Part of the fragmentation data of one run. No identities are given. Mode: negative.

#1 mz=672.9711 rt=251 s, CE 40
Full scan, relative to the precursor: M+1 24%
55.0055 (35), 59.0140 (150), 141.0172 (208), 201.0712 (455), 202.0558 (75), 202.0788 (974), 203.0869 (999), 246.9825 (209), 247.2340 (36), 328.9850 (97), 410.9832 (116), 597.7140 (40), 606.9216 (44)

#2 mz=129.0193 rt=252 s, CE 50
81.0872 (943), 83.3899 (928), 118.0064 (999)

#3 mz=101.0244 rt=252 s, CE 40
66.9303 (999), 98.9606 (998)

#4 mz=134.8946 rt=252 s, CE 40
66.0098 (237), 67.9649 (16), 92.0255 (62), 93.0209 (141), 99.9260 (37), 108.0317 (155), 134.8950 (999)

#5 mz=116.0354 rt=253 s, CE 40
99.9259 (999), 116.0354 (257)

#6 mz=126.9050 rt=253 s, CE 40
56.9932 (15), 59.0138 (67), 126.9052 (999)

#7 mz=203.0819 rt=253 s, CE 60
59.0139 (999), 60.9108 (34), 61.9884 (658), 118.9331 (32), 201.0714 (502)

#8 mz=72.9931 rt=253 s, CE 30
71.8290 (47), 72.9934 (194), 73.0297 (999)

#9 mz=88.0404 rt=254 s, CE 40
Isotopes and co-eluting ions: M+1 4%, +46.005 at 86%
55.1200 (19), 88.0405 (999)

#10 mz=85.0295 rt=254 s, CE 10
57.9935 (999), 62.9080 (191), 85.0293 (689)

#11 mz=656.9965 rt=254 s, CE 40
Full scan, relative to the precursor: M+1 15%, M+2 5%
59.0138 (610), 141.0170 (718), 182.9890 (55), 201.0717 (395), 202.0788 (768), 203.0870 (804), 246.9814 (999), 328.9847 (708), 410.9864 (420)

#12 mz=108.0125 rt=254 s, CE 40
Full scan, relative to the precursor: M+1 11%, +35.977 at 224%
63.9625 (999), 64.9703 (126), 66.0100 (54), 108.0124 (105)

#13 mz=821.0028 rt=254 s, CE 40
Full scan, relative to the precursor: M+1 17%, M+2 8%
59.0139 (391), 61.9883 (29), 141.0171 (674), 182.9890 (35), 201.0713 (237), 202.0788 (554), 203.0870 (621), 246.9813 (999), 328.9843 (468), 410.9871 (603), 492.9933 (130), 574.9924 (46), 575.3074 (20)

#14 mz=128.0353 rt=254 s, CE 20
65.4615 (23), 70.4474 (22), 73.7765 (22), 77.1243 (23), 85.2632 (27), 96.4610 (21), 128.0355 (999)

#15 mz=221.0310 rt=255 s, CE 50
76.9703 (44), 119.0176 (41), 138.9532 (32), 154.9475 (109), 160.9732 (26), 178.9838 (999), 196.9940 (59), 201.0714 (148), 202.0788 (399), 203.0872 (354), 221.0309 (349)

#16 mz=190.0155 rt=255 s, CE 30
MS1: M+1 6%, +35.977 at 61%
51.4189 (352), 54.7391 (417), 63.9626 (999), 106.6901 (393), 108.0124 (667), 161.3146 (408)

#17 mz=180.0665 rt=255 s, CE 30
114.1885 (685), 122.8950 (749), 162.0561 (999)

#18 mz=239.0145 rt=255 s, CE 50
59.0142 (60), 63.9626 (55), 201.0713 (459), 202.0788 (980), 203.0872 (999), 223.0290 (88)

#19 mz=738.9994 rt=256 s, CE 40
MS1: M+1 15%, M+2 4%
59.0139 (503), 141.0172 (645), 164.9792 (31), 182.9891 (37), 201.0714 (131), 202.0788 (260), 203.0876 (264), 246.9816 (999), 328.9850 (522), 410.9873 (616), 492.9909 (76)

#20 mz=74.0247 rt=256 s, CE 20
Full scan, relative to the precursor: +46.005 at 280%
53.1679 (30), 58.0347 (29), 74.0248 (999)

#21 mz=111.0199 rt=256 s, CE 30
66.0365 (104), 68.0257 (97), 111.0201 (999)

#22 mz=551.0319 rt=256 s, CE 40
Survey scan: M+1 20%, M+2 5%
59.0139 (933), 60.0175 (140), 141.0169 (999), 142.0206 (456), 201.0711 (371), 202.0788 (889), 203.0508 (43), 203.0871 (922), 223.0203 (104), 224.0237 (120), 227.8198 (33), 305.0227 (59), 306.0294 (75)

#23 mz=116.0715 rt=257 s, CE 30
99.9261 (129), 116.0717 (999)

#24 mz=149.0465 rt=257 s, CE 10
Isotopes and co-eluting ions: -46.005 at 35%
53.9305 (136), 61.9886 (557), 63.9926 (675), 135.9411 (123), 143.0400 (128), 149.0474 (999)

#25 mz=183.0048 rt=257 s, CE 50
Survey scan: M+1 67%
52.0118 (502), 55.9776 (474), 118.9936 (999), 179.8954 (487)

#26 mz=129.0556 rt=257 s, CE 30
50.0057 (888), 70.5346 (972), 126.9950 (999)

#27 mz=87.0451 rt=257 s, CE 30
58.5035 (999), 81.8780 (880), 87.0458 (848)

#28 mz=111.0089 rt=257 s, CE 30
68.0257 (536), 111.0106 (999)

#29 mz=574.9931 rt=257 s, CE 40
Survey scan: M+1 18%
59.0139 (562), 141.0171 (614), 201.0711 (427), 202.0788 (853), 202.9796 (38), 203.0871 (999), 203.9716 (35), 246.9815 (660), 328.9844 (590), 336.1442 (33), 375.7157 (34), 396.0430 (37), 410.9858 (68)

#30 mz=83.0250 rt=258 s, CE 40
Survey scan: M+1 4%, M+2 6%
68.0016 (54), 83.0251 (999)

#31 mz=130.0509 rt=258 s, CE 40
61.9883 (999), 83.4367 (947)

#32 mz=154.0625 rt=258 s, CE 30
112.0516 (999), 137.3642 (767), 154.0634 (934)

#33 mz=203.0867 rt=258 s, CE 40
59.0140 (999), 61.9885 (292), 64.9688 (38), 118.0517 (52), 171.8687 (37), 186.2086 (32), 201.0716 (393), 203.0872 (898)

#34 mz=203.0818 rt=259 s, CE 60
59.0139 (999), 61.9884 (272), 161.9111 (43), 201.0710 (513)

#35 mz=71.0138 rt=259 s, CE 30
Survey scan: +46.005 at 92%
64.9674 (180), 71.0138 (999)

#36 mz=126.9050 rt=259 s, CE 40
50.3367 (15), 55.1140 (14), 58.7477 (14), 59.0138 (69), 61.9882 (16), 68.2934 (18), 80.1755 (14), 126.9050 (999)

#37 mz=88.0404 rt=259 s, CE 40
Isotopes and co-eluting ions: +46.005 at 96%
88.0404 (999)

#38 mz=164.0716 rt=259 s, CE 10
55.6240 (803), 71.3066 (857), 164.0723 (999)

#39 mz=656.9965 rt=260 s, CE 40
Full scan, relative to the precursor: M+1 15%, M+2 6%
59.0139 (426), 141.0171 (545), 183.1518 (42), 201.0714 (421), 202.0788 (940), 203.0872 (999), 246.9819 (763), 328.9850 (500), 382.7440 (41), 410.9872 (350)

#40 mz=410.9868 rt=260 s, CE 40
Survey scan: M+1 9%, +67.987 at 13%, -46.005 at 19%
57.0288 (38), 59.0139 (446), 141.0169 (322), 201.0717 (464), 202.0788 (938), 203.0868 (999), 213.0715 (38), 246.9812 (421), 292.3167 (42), 328.9841 (62)

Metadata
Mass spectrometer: Thermo Orbitrap Exploris 120
Run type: pooled QC
Method: QC scan range m/z 70-1050
Sample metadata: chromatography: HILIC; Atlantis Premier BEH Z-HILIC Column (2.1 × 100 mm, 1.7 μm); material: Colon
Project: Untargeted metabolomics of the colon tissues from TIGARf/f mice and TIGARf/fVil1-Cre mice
